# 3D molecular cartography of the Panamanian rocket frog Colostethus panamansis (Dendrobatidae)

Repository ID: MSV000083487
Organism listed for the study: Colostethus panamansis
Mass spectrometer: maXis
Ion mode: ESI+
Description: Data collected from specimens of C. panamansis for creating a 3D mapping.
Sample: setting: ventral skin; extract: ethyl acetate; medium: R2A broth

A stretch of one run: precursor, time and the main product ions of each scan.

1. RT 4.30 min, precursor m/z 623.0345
• 289.941/7
• 329.957/6
• 331.954/11
• 351.961/8
• 393.972/22
• 413.978/13
• 415.971/11
• 455.988/17
• 475.993/23
• 477.990/35
• 540.006/93
• 541.008/14
• 558.018/32
• 623.032/100

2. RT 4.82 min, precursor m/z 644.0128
• 241.122/6
• 325.150/5
• 338.865/5
• 372.899/6
• 416.941/6
• 450.877/6
• 592.663/8
• 607.353/8
• 621.965/6
• 644.010/100

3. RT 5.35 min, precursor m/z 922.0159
• 262.888/5
• 286.820/5
• 544.687/4
• 604.741/5
• 790.015/6
• 870.318/4
• 922.006/100

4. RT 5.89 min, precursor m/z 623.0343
• 289.944/5
• 331.952/10
• 351.962/6
• 393.971/17
• 413.975/12
• 415.972/9
• 455.988/16
• 457.985/6
• 475.994/18
• 477.989/29
• 540.007/81
• 541.009/10
• 558.018/25
• 623.033/100

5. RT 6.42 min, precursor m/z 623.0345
• 331.953/9
• 351.960/7
• 393.971/19
• 395.967/5
• 413.975/12
• 415.973/12
• 455.986/18
• 457.984/6
• 475.994/19
• 477.988/34
• 540.006/86
• 541.007/10
• 558.017/31
• 623.031/100

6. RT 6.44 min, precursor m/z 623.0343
• 289.942/7
• 331.953/8
• 351.959/6
• 393.970/17
• 413.978/10
• 415.971/9
• 455.987/15
• 457.979/5
• 475.995/18
• 477.989/33
• 540.005/75
• 541.008/12
• 558.018/24
• 623.031/100

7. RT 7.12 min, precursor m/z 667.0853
• 393.973/2
• 457.987/2
• 540.008/12
• 558.012/4
• 622.028/100
• 623.033/15

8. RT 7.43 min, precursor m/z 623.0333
• 289.944/6
• 331.954/13
• 351.960/8
• 393.970/19
• 413.978/14
• 415.973/11
• 455.987/17
• 457.984/5
• 475.993/19
• 477.990/30
• 540.006/88
• 541.011/11
• 558.017/28
• 623.033/100

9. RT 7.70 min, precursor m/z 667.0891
• 351.957/3
• 415.977/4
• 455.986/3
• 476.003/4
• 477.987/6
• 478.990/5
• 480.010/4
• 489.751/3
• 540.002/11
• 558.016/5
• 622.030/100
• 623.033/21
• 624.026/3
• 658.487/3

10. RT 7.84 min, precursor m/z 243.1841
• 119.053/7
• 125.072/37
• 126.091/6
• 149.095/8
• 151.049/7
• 177.031/6
• 179.108/8
• 181.098/100
• 182.101/13
• 208.970/9
• 209.026/16
• 226.166/6
• 227.035/38
• 229.018/6

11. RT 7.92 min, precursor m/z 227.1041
• 108.049/9
• 132.940/12
• 151.072/14
• 165.019/8
• 166.946/19
• 173.977/9
• 176.927/20
• 184.955/14
• 194.942/59
• 202.967/48
• 203.934/17
• 204.875/12
• 210.967/9
• 212.950/100

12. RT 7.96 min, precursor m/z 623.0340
• 289.943/8
• 331.953/12
• 351.961/9
• 393.970/26
• 413.976/16
• 415.971/15
• 455.988/19
• 457.983/8
• 475.992/22
• 477.988/36
• 540.006/93
• 541.008/13
• 558.017/33
• 623.031/100

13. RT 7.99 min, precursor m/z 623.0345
• 289.945/7
• 331.954/11
• 351.960/7
• 393.971/22
• 413.976/16
• 415.971/14
• 455.987/19
• 457.988/5
• 475.994/21
• 477.989/33
• 540.006/99
• 541.010/13
• 558.018/30
• 623.032/100

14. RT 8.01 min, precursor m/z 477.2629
• 122.094/10
• 190.125/10
• 271.186/9
• 276.159/14
• 294.169/14
• 339.226/11
• 414.193/14
• 430.190/10
• 431.221/8
• 432.204/100
• 433.204/18
• 434.198/15
• 444.855/8
• 477.265/61

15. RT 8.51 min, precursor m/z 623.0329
• 289.942/8
• 331.954/11
• 351.961/9
• 393.970/22
• 413.979/15
• 415.973/10
• 455.986/17
• 457.985/6
• 475.993/17
• 477.990/34
• 540.006/86
• 541.010/12
• 558.017/30
• 623.031/100

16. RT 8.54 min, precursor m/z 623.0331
• 289.942/7
• 331.954/12
• 351.961/9
• 393.969/21
• 395.971/6
• 413.976/12
• 415.971/14
• 455.987/17
• 475.994/19
• 477.990/33
• 540.006/92
• 541.010/11
• 558.017/30
• 623.031/100

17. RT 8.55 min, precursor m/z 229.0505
• 125.071/20
• 126.069/4
• 147.078/3
• 149.905/3
• 153.106/6
• 166.948/4
• 181.058/3
• 181.098/100
• 182.100/11
• 183.102/4
• 184.083/4
• 186.944/3
• 204.947/4
• 213.944/4

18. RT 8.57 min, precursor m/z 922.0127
• 283.100/8
• 322.078/6
• 527.050/7
• 584.969/6
• 586.928/6
• 617.148/6
• 622.040/14
• 623.032/6
• 644.033/10
• 695.001/6
• 721.641/7
• 812.410/8
• 820.107/7
• 922.010/100

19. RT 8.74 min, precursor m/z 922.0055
• 233.126/100
• 234.128/42
• 300.054/46
• 313.208/40
• 456.397/39
• 489.973/52
• 581.309/39
• 609.599/41
• 622.039/78
• 624.217/51
• 726.837/44
• 729.404/47
• 740.324/39
• 761.685/45

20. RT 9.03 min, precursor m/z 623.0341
• 289.942/6
• 331.954/10
• 351.959/8
• 393.971/22
• 413.977/12
• 415.973/15
• 455.987/18
• 457.983/6
• 475.995/19
• 477.990/34
• 540.006/90
• 541.010/13
• 558.016/28
• 623.032/100

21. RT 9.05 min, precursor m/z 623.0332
• 289.941/7
• 331.952/15
• 351.957/7
• 393.967/25
• 413.976/13
• 415.972/13
• 455.985/22
• 457.981/7
• 475.991/26
• 477.988/39
• 540.004/91
• 541.008/11
• 558.014/31
• 623.029/100

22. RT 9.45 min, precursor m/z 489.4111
• 137.076/9
• 166.985/8
• 183.077/9
• 187.081/10
• 240.993/7
• 281.002/8
• 312.160/8
• 341.082/8
• 345.915/7
• 444.352/100
• 445.354/23
• 446.346/9
• 451.892/7
• 489.413/39

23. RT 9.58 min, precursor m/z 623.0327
• 289.943/6
• 290.931/5
• 331.953/11
• 351.959/8
• 393.970/25
• 413.977/14
• 415.975/13
• 455.988/17
• 475.994/20
• 477.989/30
• 540.005/88
• 541.008/13
• 558.017/31
• 623.032/100

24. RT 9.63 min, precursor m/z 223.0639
• 100.081/26
• 129.034/23
• 157.052/18
• 159.007/23
• 161.136/31
• 165.027/18
• 169.032/22
• 172.972/19
• 174.089/22
• 186.984/18
• 191.002/100
• 202.969/21
• 207.036/44
• 209.012/40

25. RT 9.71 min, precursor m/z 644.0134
• 163.073/8
• 239.081/7
• 265.101/7
• 351.056/8
• 357.152/7
• 380.092/7
• 394.133/7
• 412.072/7
• 415.145/7
• 447.810/7
• 472.266/9
• 538.000/7
• 602.039/11
• 644.010/100

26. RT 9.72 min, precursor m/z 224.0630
• 109.056/24
• 148.033/30
• 165.024/31
• 169.041/25
• 184.956/41
• 191.002/79
• 198.980/25
• 207.030/100
• 207.978/24
• 208.042/30
• 209.015/57
• 209.999/42
• 213.009/32

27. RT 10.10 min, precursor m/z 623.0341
• 331.955/8
• 351.959/9
• 353.955/5
• 393.971/19
• 413.975/11
• 415.972/11
• 455.987/17
• 457.979/8
• 475.995/20
• 477.989/29
• 540.006/83
• 541.011/10
• 558.015/25
• 623.031/100

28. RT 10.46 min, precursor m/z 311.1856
• 107.051/9
• 110.060/10
• 136.088/8
• 153.052/11
• 181.127/7
• 207.104/7
• 209.118/100
• 221.183/8
• 224.133/9
• 237.115/16
• 247.107/7
• 309.207/11
• 309.329/40
• 311.183/8

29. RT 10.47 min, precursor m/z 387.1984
• 114.092/8
• 123.079/9
• 129.098/8
• 146.160/9
• 175.014/100
• 193.027/9
• 206.065/7
• 225.040/16
• 226.045/7
• 231.073/8
• 265.156/8
• 275.068/23
• 289.940/7
• 331.131/30

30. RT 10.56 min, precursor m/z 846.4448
• 119.086/34
• 120.091/4
• 135.080/20
• 136.081/4
• 147.065/4
• 253.100/5
• 281.135/18
• 282.145/3
• 339.167/3
• 415.209/46
• 416.217/14
• 417.222/4
• 437.192/100
• 438.197/8

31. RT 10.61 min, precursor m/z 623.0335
• 289.943/6
• 331.953/10
• 333.948/5
• 351.959/9
• 393.970/33
• 413.976/18
• 415.975/18
• 455.987/19
• 475.993/19
• 477.992/32
• 540.005/91
• 541.006/8
• 558.015/29
• 623.032/100

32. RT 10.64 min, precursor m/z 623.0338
• 331.954/14
• 351.961/10
• 353.960/7
• 393.972/22
• 413.978/13
• 415.973/10
• 455.989/24
• 457.987/7
• 475.997/23
• 477.991/35
• 540.009/97
• 541.011/13
• 558.017/34
• 623.033/100

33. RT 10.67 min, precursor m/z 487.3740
• 121.099/5
• 132.032/5
• 136.062/100
• 137.063/14
• 209.086/5
• 223.051/4
• 228.991/5
• 249.001/4
• 264.999/5
• 305.246/4
• 345.255/5
• 355.213/5
• 446.368/6
• 487.378/25

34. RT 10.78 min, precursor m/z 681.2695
• 127.062/9
• 196.864/8
• 225.886/7
• 227.041/8
• 287.153/8
• 369.199/8
• 437.193/8
• 545.285/8
• 591.269/17
• 592.280/9
• 597.214/10
• 622.070/8
• 635.261/14
• 681.269/100

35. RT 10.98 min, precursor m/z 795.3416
• 149.057/7
• 221.111/6
• 322.915/6
• 333.247/6
• 389.180/6
• 457.199/6
• 479.244/6
• 480.241/7
• 659.380/7
• 661.617/6
• 705.349/14
• 706.349/7
• 749.349/14
• 795.343/100

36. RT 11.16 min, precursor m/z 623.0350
• 331.950/14
• 333.946/7
• 351.962/12
• 393.971/22
• 413.976/16
• 415.970/12
• 455.986/16
• 475.994/20
• 477.989/32
• 478.989/6
• 540.004/100
• 541.007/11
• 558.017/30
• 623.034/98

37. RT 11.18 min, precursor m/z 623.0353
• 289.943/9
• 331.955/16
• 351.959/8
• 391.974/8
• 393.970/29
• 413.977/22
• 415.971/17
• 455.984/21
• 475.995/21
• 477.991/39
• 540.004/100
• 541.006/11
• 558.015/28
• 623.031/100

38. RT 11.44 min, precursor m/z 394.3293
• 124.122/6
• 137.043/7
• 151.148/7
• 171.063/7
• 173.113/7
• 182.111/7
• 197.122/9
• 250.179/7
• 253.040/7
• 305.238/7
• 323.096/6
• 336.224/22
• 392.309/25
• 394.330/100

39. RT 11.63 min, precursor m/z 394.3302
• 125.020/6
• 139.003/7
• 194.117/6
• 207.170/6
• 220.164/6
• 291.172/19
• 303.065/6
• 320.253/6
• 327.228/6
• 336.232/14
• 351.054/11
• 392.285/6
• 392.312/10
• 394.330/100

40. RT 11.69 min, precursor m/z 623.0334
• 274.935/6
• 291.938/6
• 331.955/13
• 393.969/23
• 413.974/12
• 415.976/9
• 455.985/17
• 475.991/16
• 477.990/31
• 478.984/6
• 540.003/91
• 541.001/12
• 558.016/28
• 623.033/100

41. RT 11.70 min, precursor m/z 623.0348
• 331.952/8
• 351.961/10
• 353.961/5
• 393.972/21
• 413.976/11
• 415.972/13
• 455.987/16
• 475.993/25
• 477.988/33
• 478.986/7
• 540.006/84
• 541.006/10
• 558.015/30
• 623.031/100

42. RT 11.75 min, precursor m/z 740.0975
• 181.056/6
• 236.134/6
• 237.112/7
• 242.138/11
• 249.107/5
• 267.139/7
• 271.110/9
• 316.136/6
• 387.330/5
• 390.295/6
• 391.296/6
• 737.373/5
• 737.510/6
• 740.096/100

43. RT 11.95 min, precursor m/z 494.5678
• 177.005/1
• 193.091/1
• 209.076/1
• 242.276/1
• 256.032/1
• 263.163/1
• 305.168/1
• 381.177/1
• 446.356/2
• 474.371/1
• 475.829/1
• 491.409/1
• 492.548/1
• 494.565/100

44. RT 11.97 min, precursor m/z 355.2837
• 135.117/8
• 167.100/7
• 209.080/7
• 243.169/7
• 249.096/7
• 254.082/9
• 279.044/8
• 290.285/7
• 295.157/11
• 297.232/7
• 335.251/7
• 337.208/7
• 347.658/9
• 355.279/100

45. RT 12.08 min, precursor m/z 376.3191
• 109.099/6
• 177.109/6
• 195.093/7
• 199.074/7
• 201.044/5
• 201.125/5
• 204.066/6
• 295.201/6
• 302.736/10
• 319.193/9
• 342.974/5
• 348.175/8
• 374.231/9
• 376.319/100

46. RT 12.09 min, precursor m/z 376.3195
• 173.026/6
• 173.079/7
• 181.082/5
• 219.144/6
• 244.095/5
• 249.014/6
• 287.171/6
• 317.203/5
• 333.166/5
• 349.271/6
• 358.278/6
• 374.262/6
• 374.307/5
• 376.318/100

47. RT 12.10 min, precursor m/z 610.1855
• 149.043/11
• 167.057/32
• 239.095/54
• 266.999/11
• 281.049/12
• 285.008/42
• 286.013/11
• 299.060/53
• 300.063/14
• 355.072/100
• 356.071/34
• 373.079/17
• 415.034/12
• 419.000/20

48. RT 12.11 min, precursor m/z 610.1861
• 167.054/40
• 239.096/60
• 240.096/21
• 285.009/55
• 286.010/17
• 299.062/71
• 300.063/17
• 303.020/17
• 355.069/100
• 356.071/52
• 357.066/14
• 373.082/14
• 415.034/14
• 418.996/22

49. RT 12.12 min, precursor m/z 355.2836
• 110.122/4
• 112.110/4
• 129.098/4
• 137.097/4
• 153.087/5
• 153.106/7
• 191.080/4
• 223.141/5
• 251.156/5
• 265.185/4
• 309.180/4
• 311.199/11
• 335.148/4
• 355.280/100

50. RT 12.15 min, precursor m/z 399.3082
• 125.024/8
• 125.137/5
• 163.146/8
• 208.099/5
• 243.072/7
• 251.127/5
• 291.172/8
• 336.224/20
• 337.225/5
• 343.132/5
• 397.187/5
• 397.286/5
• 397.339/5
• 399.308/100

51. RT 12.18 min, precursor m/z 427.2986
• 135.083/8
• 137.096/7
• 209.074/7
• 227.073/8
• 237.113/13
• 277.138/11
• 279.153/10
• 298.163/13
• 299.167/13
• 381.312/9
• 382.235/33
• 383.238/7
• 409.281/8
• 427.299/100

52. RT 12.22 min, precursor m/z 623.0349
• 289.941/7
• 291.940/8
• 331.956/12
• 393.969/23
• 413.975/21
• 414.972/8
• 415.970/16
• 455.986/26
• 475.994/20
• 477.988/39
• 540.006/94
• 541.013/11
• 558.017/26
• 623.032/100

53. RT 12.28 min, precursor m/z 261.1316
• 107.086/7
• 109.072/6
• 131.059/6
• 133.074/6
• 134.096/6
• 135.115/7
• 149.100/6
• 167.067/7
• 178.093/7
• 202.134/5
• 204.143/7
• 259.114/6
• 259.165/6
• 261.132/100

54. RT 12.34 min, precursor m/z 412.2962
• 110.069/3
• 120.906/2
• 137.100/3
• 137.136/3
• 223.199/2
• 268.122/3
• 306.150/2
• 337.215/3
• 355.148/3
• 366.221/3
• 369.024/3
• 376.318/100
• 377.320/23
• 378.322/4

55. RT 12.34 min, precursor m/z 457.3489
• 155.074/4
• 179.066/7
• 179.126/4
• 181.089/5
• 197.110/4
• 219.187/4
• 221.012/6
• 223.102/5
• 287.085/4
• 295.155/4
• 329.164/5
• 339.142/6
• 455.337/8
• 457.349/100

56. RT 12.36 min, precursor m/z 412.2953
• 123.044/3
• 234.191/2
• 294.218/3
• 376.319/100
• 377.322/28
• 378.335/4
• 410.262/3

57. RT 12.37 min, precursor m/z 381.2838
• 112.039/10
• 126.091/23
• 180.103/11
• 195.099/16
• 206.116/14
• 225.161/14
• 234.111/22
• 263.138/10
• 279.170/12
• 291.176/53
• 336.228/58
• 337.232/16
• 379.289/10
• 381.286/100

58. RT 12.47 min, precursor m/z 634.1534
• 225.060/26
• 227.041/17
• 288.010/14
• 299.060/16
• 300.059/18
• 301.057/19
• 302.058/16
• 355.070/16
• 356.072/30
• 357.069/27
• 358.066/42
• 359.064/16
• 362.036/16
• 634.153/100

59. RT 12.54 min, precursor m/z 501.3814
• 149.137/4
• 181.084/6
• 209.117/5
• 211.027/5
• 228.995/6
• 229.053/4
• 249.269/4
• 291.203/5
• 345.159/4
• 429.263/5
• 445.361/7
• 457.278/5
• 499.375/6
• 501.375/100

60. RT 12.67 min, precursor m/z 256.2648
• 98.060/5
• 102.051/7
• 109.105/5
• 152.078/5
• 167.074/6
• 170.093/5
• 172.171/5
• 179.106/6
• 182.084/8
• 188.117/9
• 210.113/14
• 212.135/7
• 213.134/7
• 256.264/100

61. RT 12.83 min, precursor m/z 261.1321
• 121.101/9
• 143.969/6
• 167.072/10
• 175.144/7
• 176.112/12
• 180.152/6
• 181.964/6
• 183.120/7
• 245.151/5
• 261.130/100

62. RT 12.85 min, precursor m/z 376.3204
• 175.036/7
• 186.112/8
• 193.137/6
• 197.132/7
• 201.128/6
• 236.165/8
• 237.148/6
• 259.048/10
• 269.130/8
• 290.203/8
• 319.148/6
• 333.190/6
• 374.200/6
• 376.316/100

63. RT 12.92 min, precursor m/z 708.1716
• 223.064/20
• 225.060/19
• 355.069/24
• 356.071/29
• 357.068/49
• 358.066/24
• 361.027/22
• 372.102/15
• 373.102/21
• 374.097/14
• 430.088/20
• 431.090/15
• 432.087/17
• 708.170/100

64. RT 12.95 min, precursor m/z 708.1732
• 223.063/27
• 299.065/20
• 301.056/25
• 302.062/19
• 355.070/32
• 356.069/25
• 357.068/56
• 358.071/28
• 372.104/22
• 373.099/35
• 374.095/19
• 431.085/29
• 432.084/20
• 708.167/100

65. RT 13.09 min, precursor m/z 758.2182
• 149.048/14
• 167.056/13
• 223.064/13
• 225.042/21
• 239.095/50
• 281.049/18
• 299.063/100
• 300.065/18
• 355.072/49
• 356.069/21
• 359.028/45
• 360.031/15
• 415.038/23
• 429.084/25

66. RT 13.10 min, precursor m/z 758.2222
• 167.057/48
• 225.042/14
• 239.093/40
• 281.053/16
• 299.062/100
• 300.064/22
• 301.059/14
• 355.072/26
• 356.071/26
• 359.027/73
• 361.028/17
• 415.036/26
• 429.086/26
• 503.111/20

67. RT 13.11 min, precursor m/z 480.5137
• 97.064/6
• 113.097/6
• 226.046/4
• 226.219/11
• 227.233/5
• 228.241/5
• 237.119/4
• 263.140/5
• 282.285/5
• 284.299/4
• 291.155/4
• 305.163/5
• 387.176/5
• 480.512/100

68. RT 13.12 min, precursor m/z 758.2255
• 149.044/16
• 167.055/42
• 225.047/24
• 239.095/34
• 281.051/22
• 299.061/100
• 300.063/36
• 301.061/19
• 355.070/22
• 359.029/49
• 360.030/16
• 415.034/29
• 429.088/26
• 503.111/14

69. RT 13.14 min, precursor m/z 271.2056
• 98.061/15
• 126.095/9
• 140.107/27
• 167.071/4
• 167.117/13
• 168.102/46
• 168.125/8
• 169.105/8
• 180.119/6
• 207.147/26
• 224.131/5
• 225.159/100
• 226.145/26
• 226.161/26

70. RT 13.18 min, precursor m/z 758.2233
• 167.055/39
• 225.043/21
• 239.094/43
• 281.051/24
• 299.061/100
• 300.062/29
• 301.059/12
• 355.069/25
• 359.029/63
• 360.026/15
• 415.037/34
• 416.039/13
• 429.091/22
• 503.105/23

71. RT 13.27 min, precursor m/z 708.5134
• 179.062/9
• 383.140/11
• 439.214/13
• 495.264/76
• 496.267/37
• 551.327/100
• 552.338/42
• 607.388/65
• 608.397/44
• 663.453/62
• 664.444/31
• 665.460/12
• 705.510/16
• 708.521/17

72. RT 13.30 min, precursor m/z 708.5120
• 439.198/8
• 495.266/62
• 496.270/18
• 497.273/7
• 551.328/100
• 552.332/31
• 607.392/63
• 608.395/28
• 609.391/6
• 663.454/73
• 664.452/33
• 665.461/7
• 705.513/5
• 708.517/5

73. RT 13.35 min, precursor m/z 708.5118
• 383.140/4
• 439.204/19
• 495.265/91
• 496.267/20
• 497.265/6
• 551.329/100
• 552.330/35
• 553.346/4
• 607.391/92
• 608.395/44
• 609.400/9
• 663.452/65
• 664.457/28
• 665.459/6

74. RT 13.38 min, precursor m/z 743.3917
• 138.064/6
• 147.107/6
• 156.083/5
• 171.075/5
• 193.087/8
• 278.111/5
• 367.773/7
• 374.725/6
• 426.331/5
• 517.124/5
• 685.433/100
• 686.435/51
• 687.439/11
• 740.104/8

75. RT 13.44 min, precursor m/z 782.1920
• 223.064/34
• 225.043/32
• 287.008/24
• 299.061/45
• 300.064/30
• 301.063/38
• 355.069/57
• 356.070/33
• 357.069/77
• 358.070/37
• 359.026/32
• 361.024/44
• 373.091/20
• 782.190/100

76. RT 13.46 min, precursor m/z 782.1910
• 223.063/21
• 285.008/26
• 299.061/39
• 301.059/28
• 355.067/43
• 356.071/75
• 357.068/82
• 358.071/35
• 359.030/32
• 359.065/29
• 360.028/22
• 361.025/43
• 431.087/31
• 782.191/100

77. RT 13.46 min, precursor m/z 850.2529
• 167.055/15
• 223.065/16
• 225.043/13
• 285.009/20
• 299.062/31
• 300.064/20
• 355.072/100
• 356.069/30
• 357.069/31
• 359.025/30
• 361.033/14
• 371.102/32
• 372.098/15
• 429.088/22

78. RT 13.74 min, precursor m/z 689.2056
• 167.055/65
• 225.042/73
• 239.092/68
• 240.095/49
• 241.089/50
• 299.062/55
• 355.070/65
• 356.068/53
• 357.063/71
• 359.027/77
• 360.026/99
• 361.022/100
• 431.087/76
• 432.087/49

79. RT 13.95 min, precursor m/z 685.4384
• 137.054/9
• 167.058/7
• 227.038/8
• 239.097/11
• 270.982/7
• 273.180/10
• 297.130/7
• 302.141/9
• 302.248/7
• 359.027/9
• 425.203/10
• 511.161/11
• 629.563/7
• 685.433/100

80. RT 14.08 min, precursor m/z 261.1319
• 110.094/6
• 125.115/5
• 126.088/6
• 149.101/7
• 158.100/5
• 176.118/5
• 178.099/5
• 185.052/6
• 199.077/7
• 202.144/6
• 205.043/9
• 221.119/6
• 234.154/5
• 261.130/100

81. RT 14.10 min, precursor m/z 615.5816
• 101.051/5
• 158.962/9
• 206.891/4
• 216.923/43
• 217.106/5
• 218.918/17
• 222.946/4
• 226.951/15
• 344.882/4
• 467.040/4
• 543.492/4
• 613.542/6
• 613.582/4
• 615.579/100

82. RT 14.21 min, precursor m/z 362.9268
• 121.093/6
• 158.963/100
• 158.993/12
• 186.123/5
• 226.948/58
• 238.129/7
• 252.149/7
• 297.032/6
• 303.181/6
• 305.055/6
• 321.198/6
• 361.186/7
• 361.238/18

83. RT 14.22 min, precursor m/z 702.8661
• 158.964/21
• 226.951/100
• 227.952/3
• 294.936/3
• 362.926/17
• 430.914/5

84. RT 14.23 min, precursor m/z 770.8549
• 158.964/20
• 226.951/100
• 227.953/4
• 228.955/3
• 294.939/7
• 362.926/30
• 430.911/9
• 498.895/3

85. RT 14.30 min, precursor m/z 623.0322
• 269.936/5
• 290.926/5
• 331.954/10
• 393.972/18
• 413.971/11
• 415.970/9
• 455.992/15
• 457.977/9
• 475.993/18
• 477.986/23
• 540.008/75
• 541.011/10
• 558.019/30
• 623.033/100

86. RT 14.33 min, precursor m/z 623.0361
• 287.948/7
• 289.946/11
• 329.958/6
• 331.955/10
• 393.971/21
• 413.972/12
• 415.973/11
• 455.988/14
• 475.992/26
• 477.992/28
• 540.008/90
• 541.008/10
• 558.012/33
• 623.030/100

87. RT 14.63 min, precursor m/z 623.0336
• 331.955/11
• 333.947/7
• 351.963/10
• 393.973/26
• 413.975/14
• 415.973/12
• 455.986/18
• 457.984/7
• 475.995/31
• 477.990/37
• 540.007/100
• 541.006/11
• 558.019/41
• 623.032/100

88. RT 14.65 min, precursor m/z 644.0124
• 142.020/9
• 189.931/9
• 269.938/10
• 317.865/12
• 351.290/8
• 368.901/8
• 396.850/8
• 422.880/8
• 427.952/9
• 450.997/8
• 501.254/7
• 519.704/8
• 574.987/7
• 644.014/100

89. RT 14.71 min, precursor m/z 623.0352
• 289.942/7
• 331.954/15
• 351.959/13
• 393.971/21
• 413.977/16
• 415.972/17
• 455.987/19
• 475.993/20
• 477.990/30
• 540.005/98
• 541.008/12
• 558.016/32
• 559.019/6
• 623.032/100

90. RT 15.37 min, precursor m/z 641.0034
• 144.120/60
• 197.132/81
• 309.989/84
• 417.816/54
• 440.949/53
• 455.984/62
• 499.989/56
• 517.993/79
• 522.743/75
• 543.005/51
• 564.714/58
• 602.031/97
• 602.069/100
• 637.980/62

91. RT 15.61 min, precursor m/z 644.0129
• 176.073/5
• 220.928/4
• 307.841/4
• 327.995/4
• 351.955/4
• 393.971/4
• 484.773/6
• 507.741/5
• 531.737/4
• 566.846/7
• 602.020/12
• 602.378/4
• 603.002/5
• 644.012/100
